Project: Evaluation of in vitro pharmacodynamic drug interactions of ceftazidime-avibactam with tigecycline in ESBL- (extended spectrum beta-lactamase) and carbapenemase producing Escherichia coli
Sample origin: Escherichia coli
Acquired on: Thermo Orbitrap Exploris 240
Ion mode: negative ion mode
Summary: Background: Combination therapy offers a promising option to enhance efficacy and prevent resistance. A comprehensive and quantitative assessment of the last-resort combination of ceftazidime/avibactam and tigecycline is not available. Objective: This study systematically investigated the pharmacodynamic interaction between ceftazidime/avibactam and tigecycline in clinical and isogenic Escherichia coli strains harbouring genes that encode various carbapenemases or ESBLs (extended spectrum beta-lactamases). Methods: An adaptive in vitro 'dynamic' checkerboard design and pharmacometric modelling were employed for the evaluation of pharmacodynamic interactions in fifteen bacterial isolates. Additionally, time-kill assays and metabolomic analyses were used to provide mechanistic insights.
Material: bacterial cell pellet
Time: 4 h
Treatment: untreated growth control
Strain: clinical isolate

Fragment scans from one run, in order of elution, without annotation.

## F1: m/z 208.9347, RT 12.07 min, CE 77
55.956 83
71.781 89
94.473 100
98.886 93
133.296 87

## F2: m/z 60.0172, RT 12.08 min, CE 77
60.017 100

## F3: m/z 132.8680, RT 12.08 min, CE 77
71.014 6
97.932 4
106.968 4
115.004 13
132.868 100

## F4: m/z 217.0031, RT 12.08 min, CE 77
59.014 100
99.926 10
116.929 27
174.993 19

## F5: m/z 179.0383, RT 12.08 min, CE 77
62.094 88
68.981 94
86.019 86
120.024 100

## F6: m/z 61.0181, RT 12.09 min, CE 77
61.018 100

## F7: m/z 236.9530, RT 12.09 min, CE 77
59.014 4
98.053 4
99.926 32
100.934 8
116.929 100
162.916 4
177.903 4

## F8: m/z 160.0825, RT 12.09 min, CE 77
70.915 28
89.922 34
98.063 63
117.929 42
143.056 52
160.083 100

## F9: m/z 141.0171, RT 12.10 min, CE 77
59.014 100

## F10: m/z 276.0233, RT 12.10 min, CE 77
62.972 44
84.087 50
116.928 55
168.993 100
171.009 88

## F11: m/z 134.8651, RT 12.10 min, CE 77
64.003 4
75.992 4
99.926 42
105.004 4
134.866 100

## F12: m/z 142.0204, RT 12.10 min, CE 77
57.411 22
59.014 83
60.017 100
70.916 21
94.518 21
131.789 22

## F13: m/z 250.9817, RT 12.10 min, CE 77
95.683 94
145.044 85
151.790 100
152.839 83
167.819 88
233.548 92

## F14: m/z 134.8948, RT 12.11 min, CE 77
42.983 1
99.926 15
112.148 1
134.895 100

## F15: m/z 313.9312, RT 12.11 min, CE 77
61.005 30
61.989 100
87.876 29
189.917 30

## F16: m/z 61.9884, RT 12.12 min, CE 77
45.994 7
61.988 100

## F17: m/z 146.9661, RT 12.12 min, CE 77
45.993 4
61.988 100

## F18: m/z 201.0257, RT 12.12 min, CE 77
56.917 3
59.014 100
129.751 4
146.581 3
201.025 6

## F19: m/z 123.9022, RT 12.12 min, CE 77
44.782 5
58.102 5
119.215 5
123.902 100

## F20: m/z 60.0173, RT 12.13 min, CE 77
60.017 100

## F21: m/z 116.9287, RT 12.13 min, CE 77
55.019 2
73.030 100
99.009 9
99.926 18
116.929 54

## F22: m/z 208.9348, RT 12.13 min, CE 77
53.288 87
69.774 100
79.148 87
89.163 83
167.670 84

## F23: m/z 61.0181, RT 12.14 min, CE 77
61.018 100

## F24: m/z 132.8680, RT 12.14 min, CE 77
71.014 6
115.004 7
132.868 100

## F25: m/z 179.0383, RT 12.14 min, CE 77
46.106 95
68.233 95
68.636 96
97.339 100

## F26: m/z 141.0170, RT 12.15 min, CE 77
59.014 100

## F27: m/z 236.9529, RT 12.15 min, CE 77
59.014 5
76.970 7
99.926 33
105.050 4
116.929 100
190.975 4
212.870 4

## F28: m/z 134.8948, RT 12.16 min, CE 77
72.007 1
99.926 16
134.895 100

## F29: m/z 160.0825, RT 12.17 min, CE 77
65.029 22
98.063 33
143.056 28
160.083 100

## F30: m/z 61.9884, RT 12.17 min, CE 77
45.994 7
61.988 100

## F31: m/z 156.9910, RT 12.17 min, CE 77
59.014 100
73.920 7
143.162 8

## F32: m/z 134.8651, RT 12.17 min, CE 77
52.355 3
78.425 3
86.628 3
92.726 4
95.225 4
95.253 4
99.926 33
134.866 100

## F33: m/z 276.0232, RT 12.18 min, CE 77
168.993 83
171.009 100
185.025 62
264.164 57

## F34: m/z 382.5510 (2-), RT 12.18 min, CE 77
94.237 65
101.882 57
134.047 100
425.751 48

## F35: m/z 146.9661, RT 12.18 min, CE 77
45.994 4
61.988 100

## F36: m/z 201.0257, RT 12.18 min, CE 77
59.014 100
157.037 5
192.007 4
201.025 4

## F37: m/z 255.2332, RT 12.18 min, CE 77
154.948 5
255.233 100

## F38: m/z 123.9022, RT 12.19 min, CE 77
40.039 5
94.030 5
114.856 5
123.902 100

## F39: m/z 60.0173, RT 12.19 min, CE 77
60.017 100

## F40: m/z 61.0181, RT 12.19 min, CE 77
61.018 100

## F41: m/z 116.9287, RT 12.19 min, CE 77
73.030 100
99.009 8
99.926 26
116.929 85

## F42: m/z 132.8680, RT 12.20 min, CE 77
46.348 4
50.319 4
55.306 3
86.236 4
115.004 13
132.868 100

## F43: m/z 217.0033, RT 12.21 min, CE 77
59.014 100
95.050 8
169.813 10
174.993 28
217.002 11

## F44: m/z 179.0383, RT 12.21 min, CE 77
41.448 71
65.183 90
74.372 64
74.475 65
76.608 100
148.802 72

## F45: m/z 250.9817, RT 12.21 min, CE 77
52.050 100
135.867 87
138.073 98
138.148 91
155.089 96

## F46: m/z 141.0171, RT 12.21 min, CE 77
59.014 100

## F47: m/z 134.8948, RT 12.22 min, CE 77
80.107 2
99.925 8
134.895 100

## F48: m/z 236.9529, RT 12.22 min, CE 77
88.014 4
99.926 36
100.934 5
116.929 100
211.234 4

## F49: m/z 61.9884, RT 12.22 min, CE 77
45.994 7
61.988 100

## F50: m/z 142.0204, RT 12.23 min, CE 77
59.014 100
59.258 20
60.017 89
64.184 23
86.017 25

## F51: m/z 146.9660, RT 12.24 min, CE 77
45.994 4
61.988 100

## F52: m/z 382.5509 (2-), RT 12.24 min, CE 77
96.970 18
115.471 12
134.048 100
158.926 23
242.820 11
269.898 11
339.080 33
357.090 20
408.010 13

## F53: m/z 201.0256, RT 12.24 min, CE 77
59.014 100
75.933 3
76.077 3
157.037 6

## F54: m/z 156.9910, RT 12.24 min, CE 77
59.014 100
82.822 7
95.202 8

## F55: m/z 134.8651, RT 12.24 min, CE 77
99.926 30
134.866 100

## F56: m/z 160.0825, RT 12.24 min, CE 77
65.902 37
98.063 73
100.927 33
160.082 100

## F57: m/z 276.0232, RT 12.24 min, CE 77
64.038 51
168.993 77
171.009 100
227.002 56

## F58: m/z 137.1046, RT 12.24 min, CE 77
75.078 15
99.926 37
137.105 100

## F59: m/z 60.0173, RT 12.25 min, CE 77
59.014 1
60.017 100

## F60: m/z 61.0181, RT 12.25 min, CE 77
45.993 1
61.018 100
